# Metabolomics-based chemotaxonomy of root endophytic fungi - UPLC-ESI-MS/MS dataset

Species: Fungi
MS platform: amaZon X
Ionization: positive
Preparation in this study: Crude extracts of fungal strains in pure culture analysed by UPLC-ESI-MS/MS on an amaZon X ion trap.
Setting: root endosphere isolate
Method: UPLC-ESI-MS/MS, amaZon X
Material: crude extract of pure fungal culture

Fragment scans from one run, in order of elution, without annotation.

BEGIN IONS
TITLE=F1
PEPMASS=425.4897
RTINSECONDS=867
406.898 100
407.182 46
405.188 42
239.015 30
408.157 18
406.073 17
313.023 17
331.084 17
351.190 17
381.428 16
323.053 16
252.893 15
379.088 15
369.118 14
233.085 14
345.090 12
390.053 12
356.990 12
373.303 11
244.027 11
162.991 11
244.991 11
240.029 11
261.272 10
201.001 10
391.147 10
328.084 9
169.084 9
378.290 8
312.209 8
173.112 8
196.061 8
184.991 8
347.053 7
277.022 7
154.146 7
END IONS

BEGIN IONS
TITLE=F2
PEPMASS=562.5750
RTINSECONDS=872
475.130 100
517.163 66
476.122 34
419.023 15
517.860 9
518.155 6
517.508 5
503.194 4
420.018 4
389.015 3
433.158 3
543.225 3
269.103 3
518.312 3
461.114 3
494.184 2
374.102 2
475.678 2
542.389 2
END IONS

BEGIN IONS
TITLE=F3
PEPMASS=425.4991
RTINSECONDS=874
407.033 100
408.145 33
238.985 32
195.012 31
405.062 23
295.178 17
244.028 16
323.064 15
392.147 14
173.147 13
390.030 12
243.116 11
356.991 11
198.928 10
282.959 9
151.084 9
369.022 8
142.897 8
378.928 7
170.959 7
211.027 7
301.056 6
398.240 6
165.080 6
226.178 6
409.090 6
370.211 6
299.085 5
338.865 5
310.117 5
163.053 5
314.865 5
183.009 5
240.120 5
364.208 4
299.926 4
END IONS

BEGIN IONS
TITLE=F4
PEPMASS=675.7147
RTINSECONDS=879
541.259 100
654.378 91
388.981 78
419.009 75
655.310 56
657.363 44
611.462 41
520.192 27
542.284 25
658.421 20
502.153 20
420.043 19
284.960 16
612.523 14
653.394 13
645.384 12
563.303 11
521.060 10
521.276 9
390.034 7
519.269 7
654.902 6
671.499 6
670.303 6
329.045 6
501.159 5
385.173 5
629.430 5
653.857 5
286.001 5
626.179 5
283.206 4
544.268 4
673.361 4
243.054 4
390.963 4
END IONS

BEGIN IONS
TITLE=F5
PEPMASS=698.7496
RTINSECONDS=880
501.227 100
519.211 65
385.163 54
653.365 41
502.215 23
520.216 14
654.350 12
386.148 9
515.218 6
517.265 5
533.173 5
367.177 5
239.054 4
635.347 3
497.267 2
END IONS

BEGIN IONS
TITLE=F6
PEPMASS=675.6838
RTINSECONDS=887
611.429 100
541.283 50
655.489 42
612.661 36
561.243 33
335.115 33
657.308 32
336.029 31
545.321 29
388.980 27
391.104 24
585.336 23
656.513 21
418.993 21
543.214 17
544.165 16
563.170 16
673.375 16
260.912 14
611.576 14
673.598 14
349.907 13
563.335 12
593.451 12
546.271 11
505.320 10
419.991 10
594.464 10
630.438 10
520.330 10
321.061 10
613.608 9
627.397 9
464.087 9
533.328 9
283.127 9
END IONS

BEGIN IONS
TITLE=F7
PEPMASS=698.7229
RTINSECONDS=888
501.239 100
653.275 61
385.132 53
519.188 50
502.190 25
654.316 22
517.235 13
520.213 13
679.402 7
386.114 7
396.940 6
652.685 6
678.469 5
226.829 4
464.978 4
515.182 4
466.114 3
455.232 3
499.184 3
568.243 3
518.134 3
532.907 3
680.432 3
533.256 3
367.143 3
276.942 3
534.298 3
250.993 3
383.961 2
239.192 2
581.281 2
461.178 2
437.053 2
655.334 2
617.274 2
317.095 2
END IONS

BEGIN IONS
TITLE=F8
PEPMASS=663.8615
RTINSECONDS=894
607.324 100
551.232 85
552.213 35
495.157 29
608.278 28
496.168 18
END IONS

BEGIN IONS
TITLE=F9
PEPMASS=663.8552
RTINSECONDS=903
607.321 100
551.247 83
552.223 30
495.138 29
608.278 22
496.178 14
END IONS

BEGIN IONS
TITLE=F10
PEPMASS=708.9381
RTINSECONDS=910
663.421 100
664.345 44
607.396 44
608.357 21
551.333 5
552.278 4
663.784 3
END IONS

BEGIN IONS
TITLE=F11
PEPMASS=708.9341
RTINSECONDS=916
663.447 100
607.338 38
664.347 31
608.351 22
551.256 6
552.260 5
END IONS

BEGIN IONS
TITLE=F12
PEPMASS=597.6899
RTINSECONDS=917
317.084 100
595.418 29
497.213 27
318.035 17
498.188 12
549.343 6
579.335 6
577.261 5
581.232 5
578.340 5
344.053 4
507.349 4
568.225 4
217.106 4
299.264 4
269.084 3
543.239 3
436.163 3
303.156 3
376.961 3
298.834 3
395.045 3
298.178 3
176.926 3
550.647 3
524.050 2
550.116 2
400.178 2
422.230 2
553.272 2
580.276 2
496.147 2
END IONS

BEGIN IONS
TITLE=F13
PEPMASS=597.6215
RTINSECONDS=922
317.034 100
497.200 47
498.221 21
318.020 18
595.468 16
579.325 13
548.284 9
580.341 9
299.000 7
577.207 6
583.585 5
595.614 5
521.429 4
367.087 4
578.162 4
331.297 4
278.835 4
547.333 4
509.163 3
495.227 3
577.614 3
424.084 3
566.344 3
551.241 3
548.988 3
314.982 3
581.078 2
578.457 2
287.053 2
371.038 2
578.851 2
256.991 2
507.178 2
507.369 2
430.959 2
517.115 2
END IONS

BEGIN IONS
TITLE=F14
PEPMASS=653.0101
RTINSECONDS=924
635.314 100
325.004 47
650.522 35
615.359 30
581.366 29
325.918 28
383.054 25
632.380 25
462.053 23
298.930 23
507.261 20
520.228 20
587.254 19
589.320 18
636.427 18
509.022 18
510.261 18
590.522 17
580.451 16
535.053 16
577.334 16
355.990 16
607.261 16
497.172 16
361.054 15
549.334 15
410.931 15
338.928 14
532.147 14
517.322 14
620.398 14
481.141 14
524.085 13
336.928 13
508.211 13
619.435 12
END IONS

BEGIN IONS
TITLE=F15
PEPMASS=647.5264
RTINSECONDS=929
518.270 100
559.339 79
629.427 79
517.271 45
630.425 43
545.330 30
519.248 25
560.362 14
335.061 10
533.188 10
449.010 10
546.335 9
535.286 9
529.275 9
445.195 8
547.355 8
377.181 7
391.012 7
407.130 7
349.080 7
283.209 7
447.166 6
531.280 6
544.150 6
507.363 5
279.080 5
628.409 5
505.213 5
639.529 5
491.181 5
463.222 5
338.804 5
405.096 5
547.147 5
627.423 5
393.060 5
END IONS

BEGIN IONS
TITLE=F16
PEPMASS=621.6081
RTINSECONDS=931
519.195 100
520.275 49
619.316 46
283.107 38
338.178 35
603.471 31
284.087 29
604.396 25
491.208 23
475.251 20
519.369 17
531.234 17
503.179 14
489.189 12
449.028 12
477.177 12
433.209 12
335.060 11
499.257 11
490.070 11
346.971 10
619.488 10
256.183 10
293.115 10
576.091 9
320.850 9
377.051 8
393.051 8
270.192 8
465.148 8
577.113 8
349.089 7
434.127 7
602.046 7
255.074 7
507.326 7
END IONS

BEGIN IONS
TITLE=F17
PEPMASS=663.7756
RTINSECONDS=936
607.330 100
551.207 94
608.273 29
552.200 29
495.144 27
496.112 19
549.240 4
533.263 4
534.227 3
336.066 3
575.360 3
349.114 2
491.210 2
405.060 2
321.088 2
END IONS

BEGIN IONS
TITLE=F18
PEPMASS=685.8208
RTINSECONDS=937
640.169 100
666.700 71
683.299 64
665.613 53
275.241 49
515.312 44
560.338 44
559.216 44
524.116 43
420.116 37
547.159 35
573.209 35
372.942 35
665.309 35
430.830 34
428.877 33
459.082 32
567.429 32
618.492 31
668.731 31
530.356 30
667.301 30
541.301 29
331.003 28
356.085 28
309.232 27
558.391 27
647.339 26
597.433 25
497.194 24
333.155 24
599.274 24
651.402 23
668.329 23
513.274 22
277.022 22
END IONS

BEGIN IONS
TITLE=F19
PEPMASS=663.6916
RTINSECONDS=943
607.313 100
551.230 97
533.270 36
552.222 32
608.297 28
495.136 27
645.470 11
496.301 10
336.002 8
534.234 7
561.206 7
575.353 6
643.319 4
549.204 4
535.238 3
431.100 3
321.108 3
491.114 3
608.792 3
646.416 3
293.010 3
576.387 3
562.328 3
661.455 3
349.050 3
647.381 2
561.406 2
550.222 2
617.447 2
492.139 2
END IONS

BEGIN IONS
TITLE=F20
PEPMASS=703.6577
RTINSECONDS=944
389.001 100
569.224 92
685.415 66
419.005 52
503.156 35
686.353 28
701.269 26
701.488 21
657.346 19
667.553 18
441.696 17
603.154 17
684.511 17
683.352 16
575.448 16
668.278 15
692.959 14
663.178 13
390.850 13
446.063 13
529.205 13
332.959 13
389.935 12
674.415 12
361.054 12
318.147 12
428.893 11
247.115 11
437.241 10
487.055 10
687.505 10
671.210 10
590.559 9
198.803 9
643.425 9
310.272 9
END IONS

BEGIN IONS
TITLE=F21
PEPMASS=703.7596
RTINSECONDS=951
701.371 100
418.938 57
684.521 44
608.459 41
362.931 33
585.617 31
503.077 30
655.598 29
519.147 29
323.992 28
363.199 28
532.084 28
671.541 28
644.451 27
422.032 27
641.353 26
517.188 26
319.178 24
404.929 24
474.960 23
666.493 22
646.118 22
389.853 22
569.199 21
562.210 21
529.178 20
388.897 20
575.335 20
597.335 19
655.334 19
515.182 18
573.273 18
474.115 18
683.640 18
615.541 18
685.446 18
END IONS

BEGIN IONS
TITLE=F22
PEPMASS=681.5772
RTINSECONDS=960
561.267 100
543.261 81
663.351 52
545.266 49
562.228 38
664.360 37
251.048 29
411.034 27
676.427 23
661.363 19
546.289 17
663.075 15
258.935 15
544.238 12
199.018 11
243.003 10
675.573 10
549.206 9
663.687 9
560.871 8
662.285 8
393.057 8
265.897 7
665.057 7
550.159 7
678.445 7
535.303 7
375.210 7
677.404 6
296.958 6
425.085 6
623.428 6
236.062 5
541.866 5
278.989 5
679.800 5
END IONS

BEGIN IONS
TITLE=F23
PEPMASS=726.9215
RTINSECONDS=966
681.397 100
682.389 36
561.255 11
543.274 9
413.114 6
547.240 3
663.376 3
414.186 2
664.362 2
END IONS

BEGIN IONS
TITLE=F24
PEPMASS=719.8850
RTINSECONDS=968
673.330 100
599.459 84
672.524 65
497.045 48
281.054 34
578.553 33
672.046 32
490.178 29
683.147 28
283.180 25
373.053 25
545.334 24
701.410 24
398.959 23
548.272 22
546.297 22
674.454 22
700.263 21
649.350 21
484.272 21
690.458 21
322.928 20
600.652 19
442.366 19
377.084 19
600.351 18
601.334 18
672.248 18
553.021 16
662.335 16
703.243 16
587.437 15
658.053 15
615.395 15
384.990 15
424.178 15
END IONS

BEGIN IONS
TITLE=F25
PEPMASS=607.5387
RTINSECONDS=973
495.123 100
551.234 75
496.166 33
552.233 18
605.395 18
350.930 4
255.044 4
551.814 3
588.245 3
587.430 3
589.310 2
447.036 2
562.149 2
END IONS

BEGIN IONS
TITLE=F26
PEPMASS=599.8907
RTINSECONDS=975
317.039 100
499.231 56
500.304 16
318.079 15
581.333 7
457.185 4
309.083 4
583.403 3
299.054 3
580.186 3
319.031 3
431.165 3
582.472 3
294.938 2
305.005 2
END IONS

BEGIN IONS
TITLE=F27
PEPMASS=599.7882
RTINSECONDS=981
317.067 100
309.193 32
318.099 27
583.344 24
415.122 23
581.214 20
499.207 16
583.115 14
371.040 14
553.286 9
500.089 8
597.242 7
453.241 7
386.961 7
580.399 6
283.197 6
451.287 6
429.147 6
467.148 6
316.209 6
555.179 5
221.039 5
262.995 5
529.241 5
446.334 5
527.526 5
499.390 4
579.402 4
301.053 4
324.209 4
278.148 4
597.454 4
552.241 4
395.107 4
527.178 4
543.431 4
END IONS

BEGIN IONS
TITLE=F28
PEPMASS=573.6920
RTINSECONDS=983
283.142 100
317.070 56
557.124 35
555.265 18
280.982 18
554.150 15
372.139 14
473.198 14
556.242 14
554.797 13
269.102 13
371.046 12
553.254 11
255.230 10
557.497 10
318.047 10
459.143 7
371.902 7
254.888 7
281.161 7
556.624 6
554.995 6
265.020 6
485.006 6
275.199 5
374.110 5
282.221 5
392.965 5
445.266 4
363.960 4
315.366 4
300.834 4
314.866 4
325.178 3
463.084 3
415.052 3
END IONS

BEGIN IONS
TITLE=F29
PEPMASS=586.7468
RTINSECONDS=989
530.253 100
474.195 72
475.170 32
531.242 30
530.873 2
END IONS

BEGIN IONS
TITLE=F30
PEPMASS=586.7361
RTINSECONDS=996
530.264 100
474.202 79
475.148 35
531.235 26
371.081 3
418.089 2
END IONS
